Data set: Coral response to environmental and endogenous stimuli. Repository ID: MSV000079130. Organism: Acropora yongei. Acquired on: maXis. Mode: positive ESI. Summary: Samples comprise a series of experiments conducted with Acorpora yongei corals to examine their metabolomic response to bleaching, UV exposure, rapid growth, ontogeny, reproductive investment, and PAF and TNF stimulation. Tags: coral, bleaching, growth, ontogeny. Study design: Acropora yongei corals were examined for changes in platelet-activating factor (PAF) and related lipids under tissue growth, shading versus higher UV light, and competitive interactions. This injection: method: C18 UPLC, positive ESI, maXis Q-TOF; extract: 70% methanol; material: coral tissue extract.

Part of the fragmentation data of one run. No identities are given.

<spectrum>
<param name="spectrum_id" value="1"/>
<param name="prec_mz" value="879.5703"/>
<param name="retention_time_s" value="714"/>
<mz_values>158.9661 214.2491 215.0914 216.0824 216.1351 216.9185 217.1042 218.1054 219.0982 226.9577 247.2053 263.1270 265.9657 301.9411 336.9290 381.2987 401.9256 404.9258 405.9053 422.8725 430.9041 469.9420 472.8965 473.4144 540.8813 573.8410 686.5148 811.3893</mz_values>
<intensity_values>6.7 6.5 7.1 11.7 8.1 10.8 100.0 18.2 9.9 13.3 7.2 6.3 16.2 6.6 12.9 6.7 10.7 10.7 5.9 6.0 15.8 6.6 16.8 6.0 11.9 7.1 6.7 6.6</intensity_values>
</spectrum>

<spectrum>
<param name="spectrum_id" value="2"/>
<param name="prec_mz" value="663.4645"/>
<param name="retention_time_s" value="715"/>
<mz_values>158.9623 190.9283 200.9510 243.9498 270.0059 276.2450 294.9317 311.2981 320.9006 321.9889 326.9034 362.9236 364.9205 389.0169 438.9951 439.2097 495.2577 496.2667 521.1582 551.3240 552.3320 553.3331 598.8998 607.3912 608.3964 609.3935 624.8762 663.4596</mz_values>
<intensity_values>26.4 14.4 16.6 16.8 14.9 17.4 13.9 16.0 14.1 13.9 13.3 16.6 13.0 19.6 17.9 15.5 76.9 48.1 14.7 100.0 29.1 16.3 13.3 71.7 39.1 14.1 13.0 26.9</intensity_values>
</spectrum>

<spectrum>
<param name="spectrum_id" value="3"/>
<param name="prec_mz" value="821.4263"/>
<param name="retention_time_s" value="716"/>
<mz_values>151.1322 157.1434 158.9792 161.1062 169.1988 216.9144 226.9488 265.9565 268.9703 326.8962 336.9319 352.9072 358.3054 397.2956 404.9122 410.8599 490.4224 571.6796 608.8765 617.8220 624.8364 641.8345 652.8118 683.3804 685.4307 685.6819 686.4303 687.4422</mz_values>
<intensity_values>12.6 24.3 12.0 14.2 14.8 16.7 24.6 16.7 17.2 12.3 12.3 19.1 16.4 12.6 15.3 14.5 12.0 13.1 15.3 12.8 12.3 12.8 13.7 13.7 100.0 12.3 33.3 14.2</intensity_values>
</spectrum>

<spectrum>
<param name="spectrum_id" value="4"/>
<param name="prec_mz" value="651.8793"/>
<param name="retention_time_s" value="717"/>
<mz_values>106.9542 107.9677 128.9555 136.0497 158.9648 174.9535 175.9532 226.9525 227.9503 240.9733 243.9455 245.0498 301.9262 308.9868 311.0051 311.9273 362.9372 378.8845 378.9210 400.8602 447.2801 512.8309 543.9952 648.4147 649.2968 649.4033 649.4676 649.6923</mz_values>
<intensity_values>12.8 13.8 13.6 13.8 12.3 15.3 15.6 100.0 12.6 15.3 47.5 14.1 17.3 11.8 14.3 17.3 23.9 10.8 16.1 11.8 16.3 17.1 11.6 10.8 12.3 17.8 12.3 15.1</intensity_values>
</spectrum>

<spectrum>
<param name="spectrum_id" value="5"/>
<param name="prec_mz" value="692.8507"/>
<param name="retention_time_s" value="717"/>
<mz_values>50.9965 200.9539 208.9474 216.9256 217.0975 218.8104 218.9228 226.9538 227.9503 249.9653 252.0210 294.9574 312.9243 323.1919 336.9214 343.3792 352.8993 362.9334 365.1357 391.2756 404.9187 420.8953 447.9117 519.3593 522.2433 656.6044 689.6233 690.5830</mz_values>
<intensity_values>13.6 65.1 19.5 100.0 13.9 18.1 24.4 77.9 14.2 13.9 15.0 15.0 13.6 17.3 34.3 14.2 26.3 17.6 16.7 16.1 13.9 17.6 13.6 15.0 15.6 14.2 20.4 20.4</intensity_values>
</spectrum>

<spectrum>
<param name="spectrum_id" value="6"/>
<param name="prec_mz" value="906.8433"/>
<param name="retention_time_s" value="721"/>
<mz_values>158.9723 200.9546 226.9488 227.9649 228.9594 294.9399 362.9243 363.9303 364.9369 403.7274 429.8362 429.8816 430.9145 430.9675 431.9139 443.9288 446.8983 462.8698 492.8667 498.9016 530.8522 566.8832 608.8514 634.8735 642.6005 685.4156 770.6566 770.8096</mz_values>
<intensity_values>11.6 10.0 63.4 8.1 8.6 23.1 31.5 8.1 9.8 9.1 8.4 7.9 100.0 8.4 16.9 8.8 7.2 7.6 8.6 40.4 10.2 24.7 7.4 24.5 8.6 8.3 7.8 8.1</intensity_values>
</spectrum>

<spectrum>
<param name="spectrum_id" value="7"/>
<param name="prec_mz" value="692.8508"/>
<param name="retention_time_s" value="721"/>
<mz_values>158.9632 200.9492 216.9214 226.9505 227.9638 230.9301 250.8800 265.9530 266.9601 275.1873 284.9051 294.9421 333.2413 336.9354 337.9296 346.9188 349.9314 352.8950 353.9299 354.8910 383.2991 404.9199 405.9257 420.8865 479.8538 516.8597 559.5345 689.4856</mz_values>
<intensity_values>15.7 27.4 52.9 100.0 24.9 13.8 16.9 18.2 21.5 16.3 13.5 14.1 16.9 17.8 16.6 25.9 14.5 31.4 28.3 17.2 15.7 20.9 15.7 17.2 13.5 15.7 14.5 13.8</intensity_values>
</spectrum>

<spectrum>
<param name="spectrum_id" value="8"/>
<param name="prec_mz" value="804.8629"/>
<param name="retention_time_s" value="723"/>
<mz_values>150.1286 158.9642 177.0206 218.9192 226.9526 227.0677 273.1415 294.9367 333.9486 362.9255 430.9147 449.1886 459.8378 462.8716 464.8951 468.0423 472.8935 488.8829 498.9009 515.9032 530.8490 531.8787 634.8490 667.8402 668.8549 762.8639 770.8506 802.6343</mz_values>
<intensity_values>15.2 25.1 15.2 16.0 100.0 14.9 18.9 23.2 14.1 38.1 62.9 14.1 14.9 18.7 23.2 14.7 24.0 19.7 16.3 17.3 21.9 14.4 15.5 16.5 14.4 23.2 30.1 15.7</intensity_values>
</spectrum>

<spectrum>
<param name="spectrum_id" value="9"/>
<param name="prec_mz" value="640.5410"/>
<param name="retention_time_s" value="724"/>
<mz_values>150.1248 187.0349 200.9529 216.9244 226.9517 233.2175 235.0629 243.9519 249.1541 278.2414 282.1523 294.9539 309.0952 310.9278 317.2870 332.1944 365.0785 369.8909 379.9155 385.2718 386.2784 387.2822 395.3209 405.2270 505.8958 515.8863 595.4892 606.8094</mz_values>
<intensity_values>15.3 29.0 47.3 19.0 15.3 18.7 17.7 17.0 16.3 33.7 29.3 15.0 17.7 30.3 18.7 15.0 18.3 20.3 17.3 100.0 34.3 15.7 15.0 17.7 17.7 15.3 21.0 14.7</intensity_values>
</spectrum>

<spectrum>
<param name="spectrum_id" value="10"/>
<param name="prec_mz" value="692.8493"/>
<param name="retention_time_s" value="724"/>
<mz_values>90.9740 132.9872 158.9617 163.0388 177.0127 200.9525 216.9206 217.9251 217.9457 218.9187 226.9541 276.2036 284.9111 318.1739 336.9314 344.8779 350.8166 352.9014 362.9289 393.3015 420.8832 421.0016 421.8922 436.8944 511.8351 684.8106 689.2654 690.6497</mz_values>
<intensity_values>15.4 19.4 32.6 16.0 17.6 66.5 52.1 16.6 18.5 19.4 100.0 14.4 16.6 13.5 24.1 13.8 15.4 13.8 31.3 19.1 18.5 13.5 18.8 18.2 14.1 16.0 13.5 21.3</intensity_values>
</spectrum>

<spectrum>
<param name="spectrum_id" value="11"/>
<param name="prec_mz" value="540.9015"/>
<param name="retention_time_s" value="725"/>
<mz_values>129.9889 135.0066 148.9288 156.1772 158.9576 180.8829 200.9527 201.9693 202.9661 203.0596 217.0790 226.9516 254.2808 265.9694 267.0551 268.9382 281.0992 295.1544 298.2155 300.3087 316.2020 330.8994 367.1677 383.1872 495.3188 499.2197 510.3170 538.5850</mz_values>
<intensity_values>10.7 9.8 14.1 14.8 8.7 11.3 100.0 9.6 12.2 6.5 8.0 6.7 12.0 9.8 13.3 9.6 9.1 9.8 13.9 12.8 7.6 8.0 6.3 9.6 14.3 8.5 8.5 9.1</intensity_values>
</spectrum>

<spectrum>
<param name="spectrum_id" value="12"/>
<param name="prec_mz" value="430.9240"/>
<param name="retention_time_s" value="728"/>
<mz_values>90.9863 119.0199 139.0162 146.9982 158.9816 159.1025 226.9765 243.1655 263.1849 311.3254 312.3333 343.1266 346.1970 412.2657 429.3550</mz_values>
<intensity_values>15.8 15.3 16.6 11.6 100.0 5.0 52.4 20.0 14.2 12.6 13.2 16.3 10.8 14.0 16.8</intensity_values>
</spectrum>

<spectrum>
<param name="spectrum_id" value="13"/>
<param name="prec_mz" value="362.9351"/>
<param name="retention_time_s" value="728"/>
<mz_values>109.0729 109.1249 121.1178 123.0938 135.1273 137.1056 137.1452 145.1124 148.1272 150.1396 158.9812 173.1490 177.1473 179.1594 180.1640 185.1562 226.9737 230.0784 232.0860 233.2323 255.1241 256.2921 303.1686 307.2697 315.0510 321.3133 347.2272 361.2737</mz_values>
<intensity_values>16.5 24.0 17.7 24.8 20.9 26.4 19.7 19.3 20.5 19.3 100.0 23.6 22.4 37.4 26.0 14.2 45.3 39.0 31.1 14.6 19.7 22.1 16.9 36.2 16.9 16.1 19.3 28.0</intensity_values>
</spectrum>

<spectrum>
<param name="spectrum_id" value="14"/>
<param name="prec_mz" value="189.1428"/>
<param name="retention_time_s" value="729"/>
<mz_values>106.0777 120.0993 128.9732 130.9790 134.1121 135.1129 135.1319 137.0450 144.0929 146.1091 148.1248 149.1361 150.1382 159.1203 160.1284 161.1348 174.1494</mz_values>
<intensity_values>8.2 8.2 7.5 7.2 100.0 8.7 10.7 5.0 7.0 6.7 8.4 30.2 8.1 8.7 10.0 6.7 6.4</intensity_values>
</spectrum>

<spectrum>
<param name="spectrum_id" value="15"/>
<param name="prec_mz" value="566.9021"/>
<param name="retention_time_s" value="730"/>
<mz_values>90.9867 158.9827 159.9848 163.0154 211.1124 224.2484 226.8338 226.9763 227.1456 227.9847 238.2136 239.1237 294.9643 301.2424 303.0205 375.2913 406.9501 479.8944 504.5980 505.8775 536.3090 564.4505 565.3997</mz_values>
<intensity_values>10.7 56.2 2.8 6.0 4.2 3.9 5.0 100.0 2.4 4.9 3.4 4.7 13.9 4.9 4.8 5.1 3.1 2.6 4.8 3.8 2.7 5.5 6.3</intensity_values>
</spectrum>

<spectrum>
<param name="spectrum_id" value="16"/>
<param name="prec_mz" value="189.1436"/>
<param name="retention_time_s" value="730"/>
<mz_values>93.0800 108.9133 120.0909 122.1059 132.1002 133.1109 134.1124 135.1090 136.1197 138.1755 142.0769 144.0909 145.1057 148.1301 149.1391 150.1401 151.0633 159.1096 160.1320 173.1313 173.7918 174.1408 175.1254</mz_values>
<intensity_values>11.1 9.7 8.7 11.7 6.5 9.5 100.0 8.1 10.5 4.5 5.5 6.9 9.7 10.5 41.1 16.6 3.8 12.5 10.1 11.7 5.7 12.3 8.7</intensity_values>
</spectrum>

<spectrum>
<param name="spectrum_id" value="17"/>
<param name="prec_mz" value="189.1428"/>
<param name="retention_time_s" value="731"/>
<mz_values>104.9526 116.0496 118.9685 122.0929 130.0628 132.0793 134.0972 134.1564 135.1027 148.1127 149.1197 149.9559 150.1223 157.0892 159.0935 160.0790 160.1133 173.1069 174.1014 174.1303 175.1205 189.1424</mz_values>
<intensity_values>10.2 13.0 5.7 13.9 7.7 7.3 85.9 4.3 28.0 24.8 100.0 14.1 21.8 13.0 6.1 10.0 29.3 14.8 11.6 12.3 15.0 11.6</intensity_values>
</spectrum>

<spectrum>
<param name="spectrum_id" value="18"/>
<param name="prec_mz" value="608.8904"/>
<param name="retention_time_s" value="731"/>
<mz_values>129.9857 135.0046 140.9679 158.9626 161.2116 197.0729 197.9764 198.0856 200.9538 201.9512 203.0034 226.9517 251.1304 252.1470 265.9706 266.9633 268.9364 270.9719 272.1533 294.9467 302.9813 336.9276 347.9518 371.9201 380.1710 492.4055 539.3533 567.1802</mz_values>
<intensity_values>9.6 10.4 10.6 9.6 9.4 10.2 11.0 8.2 100.0 10.2 8.8 17.3 10.2 9.0 10.2 10.0 9.4 8.4 10.0 10.4 8.8 24.9 9.0 9.2 9.6 12.6 10.0 9.4</intensity_values>
</spectrum>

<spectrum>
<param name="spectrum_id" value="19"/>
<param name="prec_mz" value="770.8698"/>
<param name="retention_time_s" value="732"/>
<mz_values>158.9633 184.0772 200.9530 216.9236 226.9525 227.9537 236.1625 294.9373 295.9389 297.9622 359.9101 362.9303 398.1509 414.2785 422.8613 430.9160 431.9264 432.9196 446.9262 456.8296 472.9005 484.0991 498.9049 517.4874 624.8347 643.6188 655.6606 701.5138</mz_values>
<intensity_values>11.2 5.1 6.6 6.1 100.0 14.1 5.6 24.9 4.7 5.1 5.8 55.1 5.1 5.2 4.9 29.2 11.0 7.7 5.0 5.3 6.1 5.7 13.1 5.6 5.1 6.9 5.8 6.1</intensity_values>
</spectrum>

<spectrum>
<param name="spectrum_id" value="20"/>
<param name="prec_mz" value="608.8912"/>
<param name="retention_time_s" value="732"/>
<mz_values>132.9866 150.1291 158.9632 174.1094 198.9522 200.9537 201.9530 226.9481 230.9254 239.1292 242.9233 245.0869 252.8777 252.9600 257.0788 259.1378 265.9643 268.9426 270.9841 293.1280 299.1486 336.9312 409.0375 421.4629 476.3016 539.3306 606.8973 607.3092</mz_values>
<intensity_values>13.0 11.8 23.9 9.6 8.6 100.0 10.3 29.3 13.0 10.3 9.6 15.3 11.3 12.1 10.8 17.7 10.3 16.5 13.8 8.6 9.9 23.2 9.4 12.3 12.6 12.6 17.2 10.1</intensity_values>
</spectrum>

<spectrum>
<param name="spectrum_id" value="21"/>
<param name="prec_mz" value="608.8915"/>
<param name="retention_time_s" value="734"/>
<mz_values>107.9675 129.9909 133.9942 135.0029 158.9738 200.9545 218.9199 226.9526 263.1330 265.9685 266.9464 270.9756 271.9937 292.0227 302.9930 308.2150 321.0639 336.9288 359.1303 363.1733 365.0454 378.9126 406.9326 414.1748 461.2230 475.2355 479.3485 535.8625</mz_values>
<intensity_values>10.6 10.6 10.3 11.7 8.7 100.0 9.2 35.4 8.5 12.2 11.3 16.3 8.7 14.3 9.9 9.2 9.7 27.8 13.1 10.8 9.2 9.4 8.7 9.4 8.7 9.9 8.7 12.2</intensity_values>
</spectrum>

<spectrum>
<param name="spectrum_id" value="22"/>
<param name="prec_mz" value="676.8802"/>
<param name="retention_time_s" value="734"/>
<mz_values>158.9685 200.9513 200.9820 201.9678 265.9588 270.9776 294.9298 336.9292 362.9237 404.9181 405.9777 420.9049 447.8947 448.8147 469.9357 472.9057 473.3501 474.9467 540.8945 542.8925 566.8951 570.9094 605.4982 607.0466 619.1688 640.9430 651.8518 674.6845</mz_values>
<intensity_values>43.8 60.0 12.6 17.0 15.3 15.3 15.1 100.0 18.6 50.4 13.4 14.8 18.6 12.1 15.6 44.1 15.9 12.9 23.0 16.7 12.3 14.0 12.1 19.5 16.4 18.4 16.4 18.1</intensity_values>
</spectrum>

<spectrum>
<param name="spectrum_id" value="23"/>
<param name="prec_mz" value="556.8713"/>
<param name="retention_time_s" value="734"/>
<mz_values>135.0168 158.9686 200.9577 200.9961 216.9255 217.9287 218.9269 219.9340 226.8765 226.9536 244.9601 264.9277 270.9769 294.9409 295.1530 296.9542 314.1903 337.9219 362.9192 386.2736 408.2143 430.9097 495.2602 501.4667 510.5813 553.8629 554.3735 554.8655</mz_values>
<intensity_values>14.8 70.6 23.5 11.5 25.2 12.6 16.0 18.2 16.8 100.0 16.0 14.6 14.0 11.8 12.9 16.2 14.8 14.3 13.2 13.2 11.2 13.7 17.4 11.8 12.0 14.6 32.5 12.9</intensity_values>
</spectrum>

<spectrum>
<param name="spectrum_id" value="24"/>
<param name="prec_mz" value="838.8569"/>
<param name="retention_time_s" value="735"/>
<mz_values>106.9499 158.9650 200.9528 226.9522 227.9548 270.9780 294.9359 296.9904 362.9286 364.9381 420.8947 430.9151 431.9164 432.9066 432.9319 449.0106 498.9036 500.8484 500.9130 566.8887 567.9069 634.8793 658.7873 702.8418 751.9796 773.6625 824.0619 836.5920</mz_values>
<intensity_values>10.7 48.1 9.3 84.5 14.9 10.5 21.9 10.5 51.7 10.1 9.3 100.0 14.3 9.9 11.7 11.7 47.5 13.1 9.1 13.3 8.9 13.9 8.9 10.5 12.7 8.7 8.7 9.3</intensity_values>
</spectrum>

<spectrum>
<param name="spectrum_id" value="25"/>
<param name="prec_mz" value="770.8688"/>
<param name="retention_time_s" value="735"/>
<mz_values>158.9661 169.0390 171.1049 178.0598 226.9528 243.9445 275.2480 294.9392 362.9280 363.0046 364.9258 391.9128 398.2934 406.9105 430.9156 431.9386 434.6875 439.1803 447.8980 498.9002 499.8944 566.8887 567.0140 567.9123 583.9955 608.8887 702.8637 768.5696</mz_values>
<intensity_values>21.1 10.7 10.7 12.1 92.6 15.6 12.9 16.6 100.0 10.0 9.8 13.1 11.5 10.7 88.7 13.1 9.6 10.9 17.6 77.9 10.0 36.5 10.4 10.4 10.0 9.4 26.9 13.1</intensity_values>
</spectrum>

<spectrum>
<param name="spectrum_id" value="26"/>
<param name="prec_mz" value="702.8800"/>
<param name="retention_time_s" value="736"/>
<mz_values>158.9662 172.8169 198.2451 202.9579 226.9525 227.9533 276.9427 293.1854 294.9411 298.9141 329.1609 336.9477 362.9285 363.9303 364.9180 366.9014 394.8809 420.8618 430.9121 452.0603 465.2168 495.8290 498.8930 596.9068 610.8790 699.6216 699.6584 700.4377</mz_values>
<intensity_values>19.9 5.2 4.6 3.5 100.0 4.0 4.0 3.6 15.7 4.5 3.1 4.0 28.1 4.3 3.1 3.3 3.6 3.5 9.9 3.8 3.2 3.1 7.1 3.1 3.1 3.1 5.0 3.1</intensity_values>
</spectrum>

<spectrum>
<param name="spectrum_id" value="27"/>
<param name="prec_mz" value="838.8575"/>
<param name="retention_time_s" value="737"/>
<mz_values>158.9640 160.8175 173.0812 200.9557 226.9500 229.9643 243.9410 294.9413 336.9404 362.9269 370.8804 379.9107 394.8730 430.9135 431.9108 442.9375 498.9056 498.9555 534.9157 566.8832 566.9252 567.9050 583.8991 634.8702 640.8690 641.8519 666.8516 835.5732</mz_values>
<intensity_values>23.3 11.6 10.5 12.0 95.3 9.9 10.7 25.7 16.7 75.0 10.1 10.5 10.5 100.0 24.2 11.1 39.4 11.3 12.6 26.3 10.7 15.6 14.1 11.3 9.9 10.7 10.5 10.7</intensity_values>
</spectrum>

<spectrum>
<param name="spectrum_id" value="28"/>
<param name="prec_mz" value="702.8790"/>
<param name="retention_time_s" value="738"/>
<mz_values>158.9641 159.9680 190.0512 195.0967 200.9553 226.9519 227.9510 228.9552 234.0472 293.8602 294.9366 295.9655 298.9138 336.9218 352.8985 362.8524 362.9273 362.9776 397.2331 430.9146 431.8990 439.1463 462.8970 502.8951 525.0649 566.8995 568.3598 587.8243</mz_values>
<intensity_values>12.3 5.6 4.0 4.9 4.0 100.0 3.7 5.6 3.4 3.5 10.4 6.1 3.8 5.7 3.5 3.4 31.2 5.1 3.8 19.6 4.3 3.5 4.2 3.6 3.4 4.5 3.8 3.8</intensity_values>
</spectrum>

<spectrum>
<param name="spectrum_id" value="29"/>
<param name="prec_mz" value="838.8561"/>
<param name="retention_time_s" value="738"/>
<mz_values>158.9627 226.9515 227.9490 294.9430 301.1130 302.3090 352.8910 362.9259 363.9321 412.8973 420.8900 427.9088 429.8459 430.7293 430.9151 431.8494 431.9131 432.9203 479.1364 489.8949 498.9030 499.9138 500.8977 541.4850 548.8173 565.8764 566.8887 773.6531</mz_values>
<intensity_values>6.7 60.7 9.1 30.3 8.2 9.0 8.4 52.3 11.4 8.5 7.0 9.0 7.5 6.7 100.0 6.7 9.9 6.6 9.4 7.2 16.0 8.7 7.3 6.9 9.1 7.5 9.3 11.4</intensity_values>
</spectrum>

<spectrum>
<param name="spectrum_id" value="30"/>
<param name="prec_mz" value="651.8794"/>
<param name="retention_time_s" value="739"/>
<mz_values>134.9997 158.9669 174.9515 200.9557 226.9514 242.9257 243.9427 244.9181 264.2657 265.1399 265.2695 265.9590 269.2550 270.9820 294.9457 310.9197 310.9513 310.9969 326.9006 345.2095 365.1952 379.9101 395.8896 404.8932 446.9755 540.8878 614.5681 634.6378</mz_values>
<intensity_values>20.8 37.2 18.4 35.4 100.0 19.4 16.0 17.4 18.4 14.2 18.8 18.1 20.1 17.0 40.3 15.6 17.0 23.6 15.6 21.5 25.0 14.2 18.1 21.5 18.4 15.6 19.8 26.7</intensity_values>
</spectrum>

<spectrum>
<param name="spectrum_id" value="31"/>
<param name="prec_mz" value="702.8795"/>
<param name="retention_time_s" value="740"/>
<mz_values>90.9795 129.0479 158.9638 210.9539 221.9711 226.9522 227.9570 243.9321 269.9547 294.9420 295.9316 295.9590 298.9107 350.9352 362.9292 363.2208 363.9245 375.9337 382.9074 387.9201 422.9058 430.9146 434.8950 475.9796 498.8981 550.4744 570.3265 596.4841</mz_values>
<intensity_values>7.9 4.1 21.8 3.9 4.2 100.0 7.4 4.9 5.1 19.3 5.9 4.3 3.9 6.7 34.2 4.4 5.0 3.8 4.7 3.7 5.1 20.2 4.9 7.2 7.7 4.8 6.2 3.9</intensity_values>
</spectrum>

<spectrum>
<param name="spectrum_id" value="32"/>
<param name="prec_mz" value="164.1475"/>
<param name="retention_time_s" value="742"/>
<mz_values>91.0526 94.0663 104.0523 106.0648 107.0736 107.0846 117.0735 118.0618 118.0791 120.0832 121.0892 123.0812 124.0746 131.0692 132.0805 133.0796 134.0981 135.1059 136.0787 136.1107 137.1184 146.0833 147.1026 148.1138 149.1222 150.1230 162.1342 164.1437</mz_values>
<intensity_values>3.8 3.9 3.7 3.6 3.3 4.1 3.7 3.6 2.9 21.1 13.2 2.8 3.6 2.6 4.6 3.4 71.0 100.0 4.3 14.9 5.1 2.8 2.9 21.3 16.4 4.2 4.2 13.2</intensity_values>
</spectrum>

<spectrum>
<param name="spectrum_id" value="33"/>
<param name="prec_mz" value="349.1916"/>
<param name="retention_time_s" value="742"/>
<mz_values>129.9937 136.1065 165.1511 166.1218 177.1439 213.0191 216.0361 217.0464 218.0474 242.0639 275.1353 276.1728 291.1610 347.1797 349.1905</mz_values>
<intensity_values>14.6 4.8 12.4 13.0 12.1 27.3 12.1 12.4 13.0 22.1 10.9 18.2 8.5 13.0 100.0</intensity_values>
</spectrum>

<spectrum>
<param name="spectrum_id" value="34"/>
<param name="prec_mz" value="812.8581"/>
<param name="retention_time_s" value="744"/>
<mz_values>135.1092 150.1279 151.1327 158.9649 200.9565 226.9538 276.2903 294.9388 327.1112 337.9253 362.9287 396.8824 404.9171 406.9685 408.9703 430.9168 472.9134 474.9532 515.8966 522.0033 540.8964 558.8571 605.9092 608.8870 678.9451 683.1935 743.8787 809.6579</mz_values>
<intensity_values>12.0 100.0 39.6 12.3 12.5 41.7 13.7 11.3 11.3 11.3 13.0 14.1 12.0 12.3 11.6 21.1 27.8 12.5 12.3 10.9 38.0 11.3 11.1 30.8 13.0 13.4 12.5 13.9</intensity_values>
</spectrum>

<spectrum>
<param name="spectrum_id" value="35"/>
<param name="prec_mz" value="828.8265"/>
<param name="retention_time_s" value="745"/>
<mz_values>135.0072 150.1293 158.9600 226.9545 294.9439 352.8986 353.0720 362.9230 422.9045 430.9283 431.9132 488.8767 490.8710 490.9063 498.9030 498.9508 508.8594 540.8915 556.8669 557.8675 624.8456 625.8689 626.8558 651.8453 690.8136 702.8860 771.8728 825.6396</mz_values>
<intensity_values>16.4 16.1 24.7 100.0 40.4 32.7 20.7 25.0 17.3 24.4 16.4 37.0 17.0 19.1 22.5 19.1 17.3 21.9 29.0 17.9 21.3 17.3 16.4 16.4 17.3 17.3 19.8 18.5</intensity_values>
</spectrum>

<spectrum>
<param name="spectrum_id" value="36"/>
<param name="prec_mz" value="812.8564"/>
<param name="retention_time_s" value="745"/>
<mz_values>150.1288 151.1309 152.1355 197.9740 226.9547 245.9480 262.8646 289.0607 310.9386 333.9562 336.9302 362.9318 404.9151 409.1267 430.9172 432.9147 435.1869 472.8211 472.9025 516.9270 540.8931 541.8891 608.4780 608.8914 651.8962 673.9080 676.8657 732.8728</mz_values>
<intensity_values>100.0 30.0 12.7 9.8 12.5 11.2 11.2 10.7 10.5 22.3 20.3 16.2 19.7 10.5 19.0 10.9 10.9 10.1 30.2 12.3 19.0 23.9 10.9 17.7 10.7 11.2 16.2 11.4</intensity_values>
</spectrum>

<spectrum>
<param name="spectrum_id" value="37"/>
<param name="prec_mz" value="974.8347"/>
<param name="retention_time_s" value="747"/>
<mz_values>135.0114 226.9501 243.9351 294.9385 362.9276 363.9249 428.0533 430.9125 431.9159 438.2046 472.9016 477.3262 482.2565 498.9025 499.8964 500.0521 500.9097 502.8954 547.8810 566.8858 567.8934 568.8823 686.7789 702.8524 703.8676 704.8794 770.8254 838.8091</mz_values>
<intensity_values>13.2 100.0 15.6 26.7 21.2 16.3 15.0 83.1 13.5 15.3 14.4 13.8 25.1 24.8 16.0 18.7 21.8 16.0 14.1 55.8 27.3 16.9 14.1 21.5 16.0 15.0 16.0 16.3</intensity_values>
</spectrum>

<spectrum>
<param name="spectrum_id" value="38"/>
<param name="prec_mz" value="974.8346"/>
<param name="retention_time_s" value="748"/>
<mz_values>135.0063 158.9659 159.0451 216.9203 226.9517 242.8662 242.9252 270.9781 292.1256 294.9236 306.1300 362.9257 378.9132 425.2854 430.9131 431.9186 472.9035 488.3269 498.9031 499.8986 535.3466 566.8918 567.9031 568.2020 571.2658 600.8887 634.8759 799.6424</mz_values>
<intensity_values>17.5 35.7 19.2 19.9 100.0 18.2 20.2 19.2 16.2 19.2 20.5 51.9 16.5 18.5 87.9 25.6 20.2 17.2 59.3 16.8 18.2 18.9 15.8 16.2 16.2 18.2 34.4 17.2</intensity_values>
</spectrum>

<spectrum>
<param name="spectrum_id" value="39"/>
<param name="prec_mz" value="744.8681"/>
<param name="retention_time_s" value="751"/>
<mz_values>158.9713 177.9386 200.9529 218.9259 221.1044 226.9583 227.0025 265.9589 268.9368 270.9783 284.9851 305.2212 336.9298 362.9239 362.9762 378.9360 403.9393 404.9178 428.9579 450.9295 469.9142 472.9058 489.8938 541.9116 624.8322 677.8727 709.3553 741.6628</mz_values>
<intensity_values>24.0 21.9 28.8 16.0 20.5 31.6 17.7 19.4 22.2 19.8 18.4 21.5 100.0 39.2 24.7 19.8 18.4 65.3 17.4 16.7 20.5 91.3 15.6 16.3 16.3 19.4 18.1 18.4</intensity_values>
</spectrum>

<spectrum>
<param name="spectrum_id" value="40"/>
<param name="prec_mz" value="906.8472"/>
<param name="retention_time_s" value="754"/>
<mz_values>158.9661 226.9525 242.9218 277.0956 284.9254 294.9460 362.9288 364.9210 391.1243 427.1597 430.9197 431.9277 432.9168 447.9141 467.2359 498.9061 499.9273 566.8948 568.8965 574.8693 634.8797 707.8579 734.8387 753.7273 770.9148 773.7465 902.7606 903.5489</mz_values>
<intensity_values>26.2 100.0 13.0 14.6 15.1 28.1 47.1 16.0 13.5 13.8 77.7 13.0 20.1 18.7 12.1 66.9 14.3 37.7 12.7 12.1 16.2 14.3 12.1 13.2 13.0 13.0 13.5 12.7</intensity_values>
</spectrum>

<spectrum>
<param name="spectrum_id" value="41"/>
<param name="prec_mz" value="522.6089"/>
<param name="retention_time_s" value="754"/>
<mz_values>193.1050 200.9571 221.0813 226.9558 230.9360 253.8804 270.2805 270.3067 298.9199 318.1261 320.8830 321.0434 359.9917 404.2524 407.1706 463.2952 492.3560 519.3576 520.3105</mz_values>
<intensity_values>27.1 79.7 83.1 81.4 30.5 89.9 100.0 83.1 37.3 57.6 71.2 30.5 71.2 62.7 66.1 50.9 69.5 62.7 54.3</intensity_values>
</spectrum>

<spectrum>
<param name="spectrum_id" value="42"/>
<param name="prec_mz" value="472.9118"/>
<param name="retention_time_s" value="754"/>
<mz_values>121.0646 135.0034 150.1325 158.9717 173.0826 193.0911 200.9554 203.0644 226.9551 231.0630 243.9402 249.1556 265.9642 268.9342 269.9960 270.9732 310.9225 333.2018 333.9542 336.3297 336.9254 359.1426 407.2710 427.2502 438.1833 441.7733 471.2859 471.3282</mz_values>
<intensity_values>6.4 25.8 9.6 7.6 7.2 9.1 100.0 6.9 6.6 8.4 8.4 8.2 14.8 6.6 7.8 9.3 9.3 7.2 7.6 10.0 7.5 7.5 10.3 8.7 11.1 6.9 7.9 12.3</intensity_values>
</spectrum>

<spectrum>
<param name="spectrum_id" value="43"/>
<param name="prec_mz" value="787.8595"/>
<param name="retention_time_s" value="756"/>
<mz_values>106.9506 158.9715 200.9485 226.9531 227.9540 237.1465 242.9447 243.9463 268.9568 284.9922 293.9410 294.9391 313.9933 338.9623 357.2138 378.9165 379.9200 420.8893 430.9045 447.8991 462.9264 466.8097 472.8995 506.3504 606.7977 607.2585 676.8976 687.5978</mz_values>
<intensity_values>12.0 14.5 13.4 100.0 12.2 11.1 12.4 14.5 14.0 13.1 11.8 12.7 12.4 13.6 11.1 43.4 20.1 10.9 11.8 10.9 11.5 11.3 10.9 11.1 12.4 14.3 11.1 11.3</intensity_values>
</spectrum>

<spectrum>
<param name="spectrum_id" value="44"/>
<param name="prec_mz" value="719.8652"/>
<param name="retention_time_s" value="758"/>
<mz_values>129.9895 135.0015 189.0585 209.0839 216.9170 226.9534 229.0256 239.9685 243.9444 244.9888 311.9263 336.9272 344.8644 350.2627 353.2636 380.9453 389.1342 394.8830 401.9297 446.9159 464.9313 474.0773 515.7538 528.6350 598.8503 605.9034 716.7986 717.6140</mz_values>
<intensity_values>16.9 12.3 15.4 11.7 12.3 100.0 14.6 14.3 15.7 12.6 14.3 13.7 14.3 16.3 11.7 12.6 15.1 12.0 18.3 16.9 13.1 17.7 12.0 14.3 12.0 13.4 12.6 13.1</intensity_values>
</spectrum>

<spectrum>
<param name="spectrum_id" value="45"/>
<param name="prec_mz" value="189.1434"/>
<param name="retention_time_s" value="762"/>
<mz_values>93.0663 119.0750 120.0826 128.9577 131.9627 134.0972 135.1004 136.0984 136.1169 145.0857 147.0941 148.1091 149.1203 150.1250 159.0911 160.1178 163.1226 173.1024 174.1287 175.1140 189.1419</mz_values>
<intensity_values>5.8 16.6 11.8 11.1 8.2 100.0 16.1 11.1 6.5 15.9 10.8 20.7 62.2 35.2 9.2 12.8 8.7 10.6 23.6 14.0 16.6</intensity_values>
</spectrum>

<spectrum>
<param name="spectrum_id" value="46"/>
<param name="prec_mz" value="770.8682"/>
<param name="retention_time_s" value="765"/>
<mz_values>123.9293 158.9642 184.0756 185.0747 200.9529 216.9211 226.9519 227.9571 243.9477 267.1110 294.9395 298.9039 362.9277 363.9341 365.2643 399.2314 416.8787 430.9120 435.2023 498.2385 498.9104 499.9191 566.9383 600.3448 634.9583 702.9000 714.5717 768.6396</mz_values>
<intensity_values>5.3 16.1 5.5 6.2 5.7 5.5 100.0 5.1 6.2 4.7 15.2 5.5 42.9 5.5 4.7 7.9 6.6 24.5 6.2 4.9 5.9 4.8 5.3 5.9 4.9 5.8 4.9 4.9</intensity_values>
</spectrum>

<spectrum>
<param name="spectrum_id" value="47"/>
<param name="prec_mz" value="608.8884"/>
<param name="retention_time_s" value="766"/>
<mz_values>129.9856 134.9999 137.0541 158.9630 176.0552 200.9533 201.9443 201.9641 202.9467 226.9521 228.9606 266.1101 268.9369 270.9775 279.0216 284.2954 294.9454 326.9192 336.9218 356.8392 362.9251 363.9191 414.2619 449.2511 475.3894 476.4140 573.3582 605.3827</mz_values>
<intensity_values>10.1 6.2 7.3 7.1 6.8 100.0 6.7 10.9 9.7 18.9 7.0 8.2 13.2 6.8 7.4 8.9 8.5 7.1 10.9 7.0 12.6 8.2 8.3 6.5 8.0 7.4 9.5 7.4</intensity_values>
</spectrum>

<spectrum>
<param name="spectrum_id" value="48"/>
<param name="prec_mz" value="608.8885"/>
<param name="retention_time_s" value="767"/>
<mz_values>135.0057 158.9630 200.9535 201.9557 217.9865 226.9501 253.1909 266.9875 268.9382 270.9780 274.8819 294.9406 310.9169 336.8056 336.9263 362.9316 388.8342 404.9138 405.4388 405.9319 420.8541 447.9084 449.9180 472.9074 473.1360 529.0226 564.4204 606.3039</mz_values>
<intensity_values>19.5 21.4 100.0 23.0 16.7 31.8 13.2 13.5 14.5 37.1 12.9 14.5 12.9 17.6 45.9 17.0 20.1 17.0 18.9 14.1 12.6 13.2 13.2 23.0 13.8 16.7 16.4 17.0</intensity_values>
</spectrum>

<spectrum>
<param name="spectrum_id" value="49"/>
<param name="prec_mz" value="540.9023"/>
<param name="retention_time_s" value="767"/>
<mz_values>129.9834 132.9659 135.0042 158.9628 159.9658 171.0972 200.9512 201.9602 203.1084 221.9832 226.9504 265.9642 266.9647 270.9793 303.1234 305.9782 308.3814 321.7833 336.9334 387.0037 393.1708 405.1984 481.4009 510.3318 535.0497 538.6002 539.3580</mz_values>
<intensity_values>12.2 8.3 13.3 23.4 10.5 10.5 100.0 10.7 10.0 9.8 8.5 10.5 4.1 12.4 9.0 9.2 8.7 7.9 8.1 7.9 5.2 14.2 7.6 7.2 8.7 7.9 8.1</intensity_values>
</spectrum>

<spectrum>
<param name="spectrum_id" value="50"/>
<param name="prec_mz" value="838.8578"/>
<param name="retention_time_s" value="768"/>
<mz_values>145.0736 158.9687 224.7883 226.9520 226.9817 294.9387 295.9399 362.9264 363.9340 366.1630 394.8915 420.8798 423.2422 430.9158 431.9122 432.9214 437.1897 494.8600 498.9043 499.9106 505.8643 514.9012 566.8921 567.8835 631.0037 702.8699 710.8536 768.8504</mz_values>
<intensity_values>4.9 16.2 4.2 100.0 6.2 18.7 5.6 48.4 5.4 4.3 4.3 5.2 4.7 46.8 11.2 7.8 4.1 5.6 19.6 4.4 4.1 7.5 13.0 4.5 4.3 7.3 4.3 4.3</intensity_values>
</spectrum>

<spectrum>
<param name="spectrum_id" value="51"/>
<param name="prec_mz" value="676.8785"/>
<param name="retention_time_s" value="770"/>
<mz_values>132.9837 158.9624 200.9514 201.9549 216.9315 226.9528 233.9188 265.9640 268.9590 270.9817 281.1455 294.9386 336.9254 337.9300 339.0064 362.9302 375.9285 379.9095 381.1635 393.3004 404.9078 404.9844 430.9143 498.9165 514.8940 547.2740 605.4587 643.4238</mz_values>
<intensity_values>7.5 30.6 100.0 9.6 8.7 17.3 8.0 7.2 8.5 8.7 7.3 7.7 33.5 13.7 9.9 8.4 9.4 7.2 7.2 9.1 8.4 8.5 7.2 7.7 7.9 7.5 7.5 7.9</intensity_values>
</spectrum>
